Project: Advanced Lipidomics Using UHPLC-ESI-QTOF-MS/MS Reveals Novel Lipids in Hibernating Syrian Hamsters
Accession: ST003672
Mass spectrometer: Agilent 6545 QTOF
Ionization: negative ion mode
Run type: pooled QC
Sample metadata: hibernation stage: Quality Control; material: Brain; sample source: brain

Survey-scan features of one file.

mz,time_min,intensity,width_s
859.518,7.23,2.8e3,8
884.590,7.23,1.9e3,6
767.545,7.23,7.7e2,5
774.514,7.24,3.7e3,5
932.551,7.24,3.5e3,3
795.517,7.24,2.2e3,3
849.526,7.24,2.1e3,3
953.553,7.24,1.3e3,4
985.473,7.24,1.2e3,4
537.343,7.24,1.1e3,7
320.234,7.24,1.0e3,7
781.513,7.24,9.7e2,3
913.542,7.24,9.6e2,4
1670.062,7.24,9.5e2,8
383.174,7.24,9.4e2,9
1692.043,7.24,8.2e2,11
150.999,7.24,8.1e2,18
139.007,7.24,8.0e2,7
126.058,7.24,7.6e2,12
659.466,7.25,4.8e3,5
818.533,7.25,4.5e3,5
954.487,7.25,1.8e3,12
863.569,7.25,1.8e3,5
846.548,7.25,1.5e3,9
902.533,7.25,1.4e3,4
485.273,7.25,1.2e3,6
632.447,7.25,1.1e3,4
1496.040,7.25,8.7e2,3
794.523,7.25,7.5e2,4
1102.519,7.26,6.0e3,8
124.966,7.26,5.5e3,7
293.176,7.26,3.9e3,67
265.147,7.26,3.9e3,6
743.502,7.26,3.6e3,6
309.173,7.26,2.3e3,6
811.531,7.26,1.7e3,10
850.569,7.26,1.7e3,4
1104.525,7.26,1.4e3,8
711.496,7.26,1.4e3,6
934.454,7.26,9.8e2,5
